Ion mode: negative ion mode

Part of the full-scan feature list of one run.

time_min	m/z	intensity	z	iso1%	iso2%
8.16	146.939	2.1e1	-	-	-
8.16	126.933	7.8e0	-	-	-
8.16	127.878	6.1e0	-	-	-
8.16	155.870	6.4e0	-	-	-
8.17	206.977	3.2e1	-	-	-
8.17	190.934	1.4e1	-	-	-
8.17	178.984	1.3e1	-	-	-
8.17	218.877	1.2e1	-	-	-
8.18	173.880	1.3e1	-	-	-
8.18	134.898	1.2e1	-	-	-
8.18	104.927	5.1e0	-	-	-
8.19	235.927	9.1e0	-	-	-
8.19	171.937	7.3e0	-	-	-
8.21	114.937	1.2e1	-	-	-
8.21	171.884	6.1e0	-	-	-
8.22	218.871	1.4e1	-	-	-
8.22	125.932	2.0e1	-	-	-
8.25	144.922	2.6e1	-	-	-
8.26	122.902	7.1e0	-	-	-
8.28	134.899	1.3e1	-	-	-
8.28	178.978	1.2e1	-	-	-
8.29	145.934	2.3e1	-	-	-
8.29	534.101	9.1e0	-	-	-
8.30	183.019	1.5e1	-	-	-
8.31	270.873	6.1e0	-	-	-
8.32	206.978	2.9e1	-	-	-
8.33	102.954	3.2e1	-	-	-
8.34	162.988	1.7e1	-	-	-
8.34	262.856	1.1e1	-	-	-
8.36	117.934	2.7e1	-	-	-
8.37	183.023	1.5e1	-	-	-
8.37	118.994	1.1e1	-	-	-
8.38	178.980	1.0e1	-	-	-
8.38	187.855	9.8e0	-	-	-
8.40	114.936	1.3e1	-	-	-
8.40	235.931	8.1e0	-	-	-
8.42	178.984	1.3e1	-	-	-
8.42	190.935	1.0e1	-	-	-
8.42	126.938	6.1e0	-	-	-
8.42	173.940	6.1e0	-	-	-
8.43	114.941	1.4e1	-	-	-
8.45	145.931	2.0e1	-	-	-
8.46	378.777	9.1e0	-	-	-
8.47	129.939	7.1e0	-	-	-
8.48	127.874	6.1e0	-	-	-
8.51	100.935	4.2e1	-	-	-
8.52	134.900	1.2e1	-	-	-
8.52	125.883	9.5e0	-	-	-
8.52	134.894	1.3e1	-	-	-
8.52	352.849	9.1e0	-	-	-
8.52	216.858	9.1e0	-	-	-
8.53	103.926	1.7e1	-	-	-
8.53	190.931	1.2e1	-	-	-
8.53	187.852	8.1e0	-	-	-
8.54	144.925	2.8e1	-	-	-
8.55	112.987	7.4e0	-	-	-
8.56	173.876	2.4e1	-	-	-
8.58	137.011	3.6e1	-	-	-
8.58	262.870	1.3e1	-	-	-
8.58	335.792	5.7e0	-	-	-
8.61	102.952	3.5e1	-	-	-
8.63	125.928	2.5e1	-	-	-
8.63	114.936	1.3e1	-	-	-
8.63	135.901	9.1e0	-	-	-
8.66	171.940	9.1e0	-	-	-
8.68	135.914	6.3e0	-	-	-
8.69	144.928	2.5e1	-	-	-
8.69	146.941	2.4e1	-	-	-
8.70	119.001	8.2e0	-	-	-
8.70	171.933	8.1e0	-	-	-
8.71	117.931	3.5e1	-	-	-
8.71	206.980	3.2e1	-	-	-
8.71	103.923	1.8e1	-	-	-
8.71	272.794	8.1e0	-	-	-
8.71	112.988	8.1e0	-	-	-
8.72	162.986	1.8e1	-	-	-
8.72	172.871	1.3e1	-	-	-
8.72	171.938	8.1e0	-	-	-
8.73	125.877	1.0e1	-	-	-
8.74	174.884	1.4e1	-	-	-
8.74	187.857	8.8e0	-	-	-
8.74	128.933	6.1e0	-	-	-
8.75	134.900	1.2e1	-	-	-
8.75	135.902	6.7e0	-	-	-
8.76	134.992	1.5e1	-	-	-
8.78	144.928	2.7e1	-	-	-
8.78	171.875	7.1e0	-	-	-
8.80	113.926	7.1e0	-	-	-
8.81	125.932	2.6e1	-	-	-
8.81	178.985	1.5e1	-	-	-
8.81	134.895	1.3e1	-	-	-
8.83	117.931	2.9e1	-	-	-
8.84	174.876	1.2e1	-	-	-
8.84	190.925	9.1e0	-	-	-
8.85	162.989	1.9e1	-	-	-
8.85	218.875	1.7e1	-	-	-
8.85	118.998	7.1e0	-	-	-
8.87	134.996	1.2e1	-	-	-
8.88	183.022	1.3e1	-	-	-
8.89	137.013	3.9e1	-	-	-
8.90	112.987	9.1e0	-	-	-
8.90	307.865	7.1e0	-	-	-
8.91	190.929	1.3e1	-	-	-
8.92	125.932	2.4e1	-	-	-
8.92	118.934	1.0e1	-	-	-
8.93	103.925	2.3e1	-	-	-
8.93	144.924	3.4e1	-	-	-
8.93	136.893	6.5e0	-	-	-
8.93	110.950	6.1e0	-	-	-
8.94	648.020	1.9e1	-	-	-
8.94	114.940	1.8e1	-	-	-
8.95	501.119	2.0e1	-	-	-
8.95	118.928	1.1e1	-	-	-
8.95	126.942	6.5e0	-	-	-
8.96	556.013	3.7e1	1	32	-
8.96	511.095	3.0e1	-	-	-
8.97	173.872	1.4e1	-	-	-
8.97	187.986	1.2e1	-	-	-
8.98	647.029	4.5e1	-	-	-
8.98	102.951	3.2e1	-	-	-
8.98	144.929	2.8e1	-	-	-
8.98	678.019	1.8e1	-	-	-
8.99	162.988	1.5e1	-	-	-
8.99	647.349	1.5e1	-	-	-
8.99	134.990	1.3e1	-	-	-
8.99	352.857	1.1e1	-	-	-
8.99	510.033	9.1e0	-	-	-
8.99	123.907	6.3e0	-	-	-
9.01	125.928	2.0e1	-	-	-
9.01	178.984	1.4e1	-	-	-
9.01	190.930	1.3e1	-	-	-
9.01	216.853	9.1e0	-	-	-
9.01	188.866	6.1e0	-	-	-
9.02	531.101	7.2e1	-	-	-
9.02	206.977	2.9e1	-	-	-
9.02	134.901	1.4e1	-	-	-
9.03	112.985	7.1e0	-	-	-
9.03	618.055	6.1e0	-	-	-
9.04	272.797	6.6e0	-	-	-
9.05	103.926	1.7e1	-	-	-
9.05	218.879	1.1e1	-	-	-
9.05	630.008	5.1e0	-	-	-
9.06	137.012	4.2e1	-	-	-
9.07	145.935	2.0e1	-	-	-
9.07	368.985	1.0e1	-	-	-
9.08	512.087	9.1e0	-	-	-
9.09	556.008	2.0e1	-	-	-
9.09	678.027	1.3e1	-	-	-
9.09	352.858	1.0e1	-	-	-
9.10	501.143	1.1e1	-	-	-
9.10	187.853	1.1e1	-	-	-
9.10	114.939	1.8e1	-	-	-
9.10	676.031	1.4e1	-	-	-
9.10	557.030	1.0e1	-	-	-
9.10	113.932	7.1e0	-	-	-
9.11	172.870	1.1e1	-	-	-
9.11	112.989	1.0e1	-	-	-
9.12	144.927	3.5e1	-	-	-
9.13	293.179	1.1e1	-	-	-
9.14	117.931	3.5e1	-	-	-
9.14	206.982	2.5e1	-	-	-
9.14	134.892	1.3e1	-	-	-
9.14	135.904	7.1e0	-	-	-
9.14	127.876	7.1e0	-	-	-
9.14	110.955	6.7e0	-	-	-
9.16	174.877	3.0e1	-	-	-
9.16	103.926	1.4e1	-	-	-
9.16	134.995	1.2e1	-	-	-
9.16	101.943	1.8e1	-	-	-
9.16	118.992	7.9e0	-	-	-
9.16	438.107	6.1e0	-	-	-
9.17	171.945	9.2e0	-	-	-
9.18	103.922	1.6e1	-	-	-
9.19	556.013	1.5e1	-	-	-
9.19	118.994	1.1e1	-	-	-
9.19	235.931	8.1e0	-	-	-
9.19	630.042	5.1e0	-	-	-
9.20	217.864	1.3e1	-	-	-
9.20	520.075	1.3e1	-	-	-
9.21	206.978	2.7e1	-	-	-
9.22	368.987	1.7e1	-	-	-
9.22	178.981	1.6e1	-	-	-
9.22	162.984	2.0e1	-	-	-
9.22	200.859	8.0e0	-	-	-
9.22	709.404	6.1e0	-	-	-
9.23	680.018	8.1e0	-	-	-
9.24	171.933	9.1e0	-	-	-
9.25	112.986	9.2e0	-	-	-
9.28	114.939	1.8e1	-	-	-
9.28	118.932	1.2e1	-	-	-
9.28	134.900	1.2e1	-	-	-
9.28	173.932	1.0e1	-	-	-
9.29	676.008	9.1e0	-	-	-
9.31	173.874	2.3e1	-	-	-
9.31	647.014	2.2e1	-	-	-
9.31	183.017	1.7e1	-	-	-
9.31	130.895	6.1e0	-	-	-
9.32	187.979	6.1e0	-	-	-
9.34	117.933	3.3e1	-	-	-
9.34	103.927	1.6e1	-	-	-
9.34	265.828	6.1e0	-	-	-
9.34	532.093	1.6e1	-	-	-
9.34	147.891	6.8e0	-	-	-
9.35	190.931	1.1e1	-	-	-
9.36	293.177	1.1e1	-	-	-
9.36	1003.313	6.1e0	-	-	-
9.36	123.909	5.1e0	-	-	-
9.37	146.937	1.6e1	-	-	-
9.37	190.940	1.1e1	-	-	-
9.37	101.928	7.1e0	-	-	-
9.38	103.922	1.3e1	-	-	-
9.38	135.904	8.1e0	-	-	-
9.38	175.872	7.0e0	-	-	-
9.39	173.878	2.1e1	-	-	-
9.40	102.951	3.8e1	-	-	-
9.40	173.939	7.1e0	-	-	-
9.42	125.934	2.4e1	-	-	-
9.43	183.013	1.3e1	-	-	-
9.43	172.870	9.1e0	-	-	-
9.44	218.875	1.6e1	-	-	-
9.45	187.854	1.3e1	-	-	-
9.45	127.934	8.1e0	-	-	-
9.46	137.014	3.0e1	-	-	-
9.47	162.988	1.6e1	-	-	-
9.48	144.928	3.9e1	-	-	-
9.48	168.999	1.1e1	-	-	-
9.48	235.931	8.1e0	-	-	-
9.48	130.893	8.1e0	-	-	-
9.48	112.988	8.1e0	-	-	-
9.49	146.938	1.6e1	-	-	-
9.49	236.109	1.5e1	-	-	-
9.49	352.860	1.0e1	-	-	-
9.50	206.977	3.1e1	-	-	-
9.50	293.183	1.3e1	-	-	-
9.50	143.996	6.1e0	-	-	-
9.51	368.984	4.8e1	-	-	-
9.51	146.944	2.1e1	-	-	-
9.51	125.877	1.5e1	-	-	-
9.52	114.938	1.8e1	-	-	-
9.52	125.930	2.4e1	-	-	-
9.53	136.896	1.1e1	-	-	-
9.53	134.988	8.1e0	-	-	-
9.54	137.011	3.3e1	-	-	-
9.54	118.996	1.0e1	-	-	-
9.56	145.934	2.1e1	-	-	-
9.57	368.988	4.5e1	-	-	-
9.57	144.930	3.3e1	-	-	-
9.57	217.862	1.1e1	-	-	-
9.58	134.993	1.6e1	-	-	-
9.58	183.018	1.3e1	-	-	-
9.58	151.923	5.1e0	-	-	-
9.59	137.012	4.2e1	-	-	-
9.59	199.867	1.5e1	-	-	-
9.59	127.875	1.2e1	-	-	-
9.60	144.925	3.4e1	-	-	-
9.60	136.903	8.1e0	-	-	-
9.61	174.880	2.2e1	-	-	-
9.61	103.925	2.0e1	-	-	-
9.61	125.873	1.1e1	-	-	-
9.62	173.878	2.0e1	-	-	-
9.62	134.901	1.7e1	-	-	-
9.63	287.784	7.1e0	-	-	-
9.63	160.906	5.1e0	-	-	-
9.64	134.895	1.6e1	-	-	-
9.64	118.935	1.5e1	-	-	-
9.66	368.979	3.5e1	-	-	-
9.67	112.987	1.0e1	-	-	-
9.67	173.931	6.1e0	-	-	-
9.68	114.939	1.8e1	-	-	-
9.69	198.872	9.9e0	-	-	-
9.69	168.989	1.2e1	-	-	-
9.69	125.875	9.1e0	-	-	-
9.69	189.874	6.1e0	-	-	-
9.71	117.932	3.4e1	-	-	-
9.71	145.935	1.5e1	-	-	-
9.71	101.943	1.4e1	-	-	-
9.71	287.793	8.1e0	-	-	-
9.71	122.898	5.1e0	-	-	-
9.72	200.867	9.1e0	-	-	-
9.73	173.874	1.9e1	-	-	-
9.73	103.924	1.7e1	-	-	-
9.73	926.328	8.1e0	-	-	-
9.73	113.929	8.1e0	-	-	-
9.74	127.876	7.1e0	-	-	-
9.75	172.872	1.4e1	-	-	-
9.75	114.938	1.8e1	-	-	-
9.76	134.899	1.4e1	-	-	-
9.76	188.862	8.9e0	-	-	-
9.77	125.932	2.8e1	-	-	-
9.77	147.892	5.1e0	-	-	-
9.78	127.942	1.2e1	-	-	-
9.78	125.878	6.5e0	-	-	-
9.78	113.934	5.1e0	-	-	-
9.78	198.869	5.1e0	-	-	-
9.79	174.881	2.1e1	-	-	-
9.79	183.024	1.0e1	-	-	-
9.79	119.915	8.1e0	-	-	-
9.79	135.902	7.1e0	-	-	-
9.80	178.986	1.9e1	-	-	-
9.80	112.989	1.3e1	-	-	-
9.81	127.872	5.1e0	-	-	-
9.81	145.932	2.2e1	-	-	-
9.81	103.925	1.8e1	-	-	-
9.81	187.857	1.3e1	-	-	-
9.82	102.952	3.4e1	-	-	-
9.82	162.989	1.6e1	-	-	-
9.83	368.985	3.3e1	-	-	-
9.83	136.895	7.7e0	-	-	-
9.85	485.281	5.8e1	1	30	-
9.86	217.862	9.7e0	-	-	-
9.87	531.289	6.2e1	-	-	-
9.87	253.108	7.8e0	-	-	-
9.87	206.977	2.7e1	-	-	-
9.87	127.876	9.1e0	-	-	-
9.89	113.928	6.1e0	-	-	-
9.90	125.878	1.2e1	-	-	-
9.91	631.220	5.1e0	-	-	-
9.92	103.922	1.4e1	-	-	-
9.93	123.911	7.1e0	-	-	-
9.93	486.282	1.7e1	-	-	-
9.93	135.901	8.1e0	-	-	-
9.95	102.954	3.3e1	-	-	-
9.98	100.936	5.2e1	-	-	-
9.98	532.289	1.5e1	-	-	-
9.98	287.785	6.1e0	-	-	-
9.98	699.344	5.1e0	-	-	-
9.99	173.877	2.3e1	-	-	-
9.99	162.984	2.0e1	-	-	-
9.99	101.937	1.4e1	-	-	-
9.99	135.905	6.1e0	-	-	-
9.99	249.188	2.1e1	-	-	-
9.99	112.989	1.0e1	-	-	-
9.99	263.871	6.1e0	-	-	-
10.01	144.927	3.9e1	-	-	-
10.01	206.978	2.7e1	-	-	-
10.01	145.935	2.1e1	-	-	-
10.01	200.862	1.3e1	-	-	-
10.02	117.932	3.7e1	-	-	-
10.02	190.931	1.5e1	-	-	-
10.03	183.020	1.2e1	-	-	-
10.03	630.206	6.1e0	-	-	-
10.04	146.943	2.0e1	-	-	-
10.04	162.991	1.3e1	-	-	-
10.05	926.336	6.1e0	-	-	-
10.05	368.979	6.1e0	-	-	-
10.06	127.948	7.1e0	-	-	-
10.06	229.034	5.1e0	-	-	-
10.07	721.373	4.7e1	1	52	-
10.07	125.930	2.9e1	-	-	-
10.08	486.291	2.1e1	-	-	-
10.08	368.979	6.1e0	-	-	-
10.09	117.928	3.4e1	-	-	-
10.10	723.371	8.1e0	-	-	-
10.10	198.877	7.1e0	-	-	-
10.11	531.292	3.8e1	-	-	-
10.11	125.933	3.4e1	-	-	-
10.11	249.189	3.1e1	-	-	-
10.11	136.894	7.3e0	-	-	-
10.13	173.878	1.8e1	-	-	-
10.14	114.938	1.9e1	-	-	-
10.14	469.779	8.1e0	-	-	-
10.15	162.988	2.0e1	-	-	-
10.15	187.979	8.1e0	-	-	-
10.17	145.933	2.4e1	-	-	-
10.17	200.859	1.1e1	-	-	-
10.17	142.932	7.7e0	-	-	-
10.17	160.916	6.9e0	-	-	-
10.18	119.000	1.2e1	-	-	-
10.18	113.926	5.2e0	-	-	-
10.19	134.995	1.0e1	-	-	-
10.20	127.940	7.1e0	-	-	-
10.21	721.382	3.5e1	-	-	-
10.22	146.939	2.3e1	-	-	-
10.22	190.928	1.6e1	-	-	-
10.22	155.870	6.1e0	-	-	-
10.23	531.283	3.9e1	-	-	-
10.23	216.857	1.3e1	-	-	-
10.23	125.876	1.2e1	-	-	-
10.23	136.894	1.0e1	-	-	-
10.23	127.874	5.8e0	-	-	-
10.24	206.982	2.5e1	-	-	-
10.26	178.988	1.2e1	-	-	-
10.27	187.853	1.0e1	-	-	-
10.28	127.881	7.1e0	-	-	-
10.30	174.880	1.6e1	-	-	-
10.30	113.931	9.1e0	-	-	-
10.31	114.935	1.9e1	-	-	-
10.32	485.285	3.7e1	-	-	-
10.32	249.189	2.5e1	-	-	-
10.33	531.292	3.5e1	-	-	-
10.34	206.977	2.6e1	-	-	-
10.34	183.015	9.2e0	-	-	-
10.34	110.953	6.1e0	-	-	-
10.35	502.295	8.1e0	-	-	-
10.36	103.923	1.8e1	-	-	-
10.36	200.865	1.0e1	-	-	-
10.36	469.788	7.1e0	-	-	-
10.36	129.942	6.1e0	-	-	-
10.37	137.012	3.7e1	-	-	-
10.37	676.373	2.4e1	-	-	-
